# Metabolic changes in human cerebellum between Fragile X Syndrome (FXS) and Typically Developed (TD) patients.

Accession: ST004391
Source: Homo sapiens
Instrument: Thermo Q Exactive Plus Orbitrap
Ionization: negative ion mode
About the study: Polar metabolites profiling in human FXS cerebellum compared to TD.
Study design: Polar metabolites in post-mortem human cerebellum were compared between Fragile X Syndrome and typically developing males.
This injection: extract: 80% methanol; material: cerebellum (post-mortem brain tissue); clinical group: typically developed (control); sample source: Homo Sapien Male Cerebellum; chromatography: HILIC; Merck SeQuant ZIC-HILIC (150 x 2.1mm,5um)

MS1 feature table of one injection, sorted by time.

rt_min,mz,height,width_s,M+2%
0.14,136.050,1.8e5,7,-
0.14,150.066,1.6e5,12,-
0.14,147.067,1.0e5,9,-
0.14,110.035,1.0e5,9,-
0.14,172.062,7.9e4,9,-
0.14,93.008,7.2e4,9,-
0.14,165.077,5.9e4,9,-
0.14,108.055,5.3e4,9,-
0.14,135.030,5.0e4,9,-
0.14,161.082,4.7e4,9,-
0.14,135.067,4.1e4,4,-
0.14,162.078,3.7e4,6,-
0.14,228.089,3.6e4,9,-
0.14,139.050,3.2e4,10,-
0.14,164.082,3.1e4,10,-
0.14,156.056,2.9e4,7,-
0.16,138.066,9.5e4,9,-
0.16,134.071,5.2e4,9,-
0.16,152.046,5.0e4,9,-
0.19,164.046,4.4e4,9,-
0.19,116.034,3.6e4,6,-
0.19,133.059,3.4e4,7,-
0.19,151.062,3.1e4,9,-
0.23,131.035,2.0e5,13,-
0.23,239.105,3.0e4,9,-
0.23,230.104,3.0e4,9,-
0.36,146.024,2.3e5,12,-
0.38,121.028,1.8e5,34,-
0.43,159.067,2.2e5,6,-
0.43,124.050,2.1e5,6,-
0.43,138.066,2.1e5,6,-
0.43,118.040,1.8e5,7,-
0.43,175.062,1.7e5,6,-
0.43,198.078,1.5e5,6,-
0.43,114.018,1.5e5,7,-
0.43,189.077,1.4e5,6,-
0.43,137.035,1.2e5,7,-
0.43,144.056,1.2e5,6,-
0.43,146.071,1.1e5,7,-
0.43,161.046,1.1e5,6,-
0.43,187.062,9.8e4,6,-
0.43,165.077,9.6e4,6,-
0.43,190.073,9.4e4,6,-
0.43,213.089,8.7e4,6,-
0.43,161.082,8.6e4,6,-
0.43,164.046,8.0e4,6,-
0.43,96.055,8.0e4,6,-
0.43,150.030,7.3e4,6,-
0.43,210.078,7.2e4,6,-
0.43,116.024,6.7e4,6,-
0.43,139.050,6.5e4,10,-
0.43,166.061,6.1e4,10,-
0.43,191.057,6.0e4,6,-
0.43,158.071,5.2e4,6,-
0.43,127.050,4.7e4,10,-
0.43,115.050,4.2e4,25,-
0.43,243.100,3.5e4,9,-
0.43,100.003,3.5e4,12,-
0.43,159.102,3.5e4,72,-
0.43,225.089,6.5e4,3,-
0.43,228.089,6.0e4,4,-
0.43,239.105,4.6e4,3,-
0.45,157.051,2.6e5,6,-
0.45,186.078,2.5e5,6,-
0.45,123.055,2.5e5,7,-
0.45,163.062,2.4e5,6,-
0.45,122.035,2.4e5,6,-
0.45,105.045,2.4e5,6,-
0.45,82.040,2.4e5,7,-
0.45,107.024,2.2e5,4,-
0.45,133.051,2.1e5,7,-
0.45,121.051,2.1e5,6,-
0.45,99.019,1.9e5,6,-
0.45,147.067,1.9e5,6,-
0.45,111.055,1.8e5,6,-
0.45,177.077,1.8e5,4,-
0.45,110.035,1.8e5,6,-
0.45,86.023,1.7e5,7,-
0.45,95.024,1.6e5,6,-
0.45,81.044,1.6e5,12,-
0.45,162.066,1.5e5,10,-
0.45,108.019,1.5e5,4,-
0.45,93.008,1.3e5,6,-
0.45,125.034,1.3e5,6,-
0.45,173.082,1.3e5,6,-
0.45,149.046,1.3e5,6,-
0.45,172.062,1.2e5,6,-
0.45,121.040,1.2e5,9,-
0.45,97.039,1.1e5,6,-
0.45,146.035,1.1e5,4,-
0.45,173.046,1.0e5,7,-
0.45,111.019,1.0e5,7,-
0.45,202.073,9.9e4,6,-
0.45,152.046,9.6e4,6,-
0.45,134.071,9.5e4,7,-
0.45,100.039,7.7e4,12,-
0.45,113.034,6.7e4,9,-
0.45,212.094,6.7e4,6,-
0.45,123.019,6.4e4,7,-
0.45,135.055,6.3e4,7,-
0.45,201.077,6.1e4,7,-
0.45,119.024,6.0e4,6,-
0.45,133.040,5.8e4,10,-
0.45,237.089,5.5e4,4,-
0.45,164.082,5.4e4,7,-
0.45,94.028,4.7e4,10,-
0.45,230.104,4.6e4,4,-
0.45,255.100,3.3e4,3,-
0.45,242.104,3.3e4,4,-
0.45,135.019,3.2e4,6,-
0.45,223.073,3.1e4,3,-
0.45,224.094,3.0e4,5,-
0.45,226.109,3.0e4,4,-
0.53,131.035,2.2e5,4,-
0.53,92.024,1.8e5,13,-
0.53,184.062,6.3e4,6,-
0.65,131.035,2.0e5,4,-
0.65,108.055,5.4e4,6,-
0.65,225.089,5.1e4,3,-
0.65,110.043,3.6e4,6,-
0.65,162.078,3.5e4,6,-
0.65,183.067,3.2e4,6,-
0.72,134.894,2.3e5,10,-
0.75,136.050,8.6e4,6,-
0.80,157.051,1.6e5,6,-
0.80,92.024,1.6e5,9,-
0.80,131.035,1.5e5,6,-
0.80,159.067,1.3e5,7,-
0.80,122.035,1.1e5,7,-
0.80,133.051,1.0e5,9,-
0.80,147.067,9.6e4,7,-
0.80,138.066,8.8e4,7,-
0.80,198.078,8.0e4,7,-
0.80,97.039,8.0e4,6,-
0.80,144.056,6.9e4,7,-
0.80,116.024,5.2e4,6,-
0.80,134.071,5.0e4,7,-
0.80,146.035,4.9e4,7,-
0.80,213.089,4.7e4,6,-
0.80,160.051,4.6e4,7,-
0.80,161.082,4.6e4,6,-
0.80,216.088,4.6e4,7,-
0.80,93.008,4.4e4,9,-
0.80,164.046,4.3e4,7,-
0.80,210.078,3.8e4,6,-
0.80,108.055,3.6e4,9,-
0.80,190.073,3.6e4,7,-
0.80,162.078,3.4e4,4,-
0.80,191.093,3.4e4,9,-
0.80,138.030,3.4e4,6,-
0.80,174.078,3.0e4,7,-
0.80,135.055,2.9e4,6,-
0.80,135.030,2.8e4,6,-
0.87,146.024,2.1e5,9,-
0.89,134.894,2.3e5,12,-
0.97,159.067,2.4e5,7,-
0.97,186.078,2.3e5,7,-
0.97,163.062,2.2e5,9,-
0.97,150.066,2.2e5,7,-
0.97,133.051,2.2e5,7,-
0.97,118.040,2.1e5,7,-
0.97,147.067,1.8e5,7,-
0.97,121.051,1.6e5,9,-
0.97,175.062,1.6e5,9,-
0.97,122.035,1.6e5,9,-
0.97,172.062,1.5e5,6,-
0.97,198.078,1.5e5,6,-
0.97,213.089,1.3e5,6,-
0.97,189.077,1.2e5,9,-
0.97,177.077,1.2e5,9,-
0.97,144.056,1.2e5,9,-
0.97,173.082,1.1e5,9,-
0.97,187.062,1.1e5,6,-
0.97,146.071,1.1e5,9,-
0.97,210.078,1.0e5,6,-
0.97,225.089,1.0e5,3,-
0.97,149.046,1.0e5,9,-
0.97,173.046,1.0e5,6,-
0.97,202.073,9.5e4,6,-
0.97,160.051,9.0e4,6,-
0.97,214.073,9.0e4,4,-
0.97,200.093,8.8e4,6,-
0.97,216.089,8.2e4,7,-
0.97,212.094,8.1e4,6,-
0.97,96.055,8.1e4,9,-
0.97,146.035,8.0e4,9,-
0.97,93.008,7.9e4,7,-
0.97,184.062,7.8e4,7,-
0.97,165.077,7.7e4,9,-
0.97,228.089,7.6e4,3,-
0.97,190.073,7.4e4,6,-
0.97,161.046,7.4e4,6,-
0.97,164.046,7.4e4,7,-
0.97,161.082,7.3e4,6,-
0.97,201.077,6.7e4,6,-
0.97,116.024,6.5e4,4,-
0.97,158.046,6.4e4,6,-
0.97,164.082,6.2e4,9,-
0.97,196.062,6.1e4,4,-
0.97,156.056,6.1e4,7,-
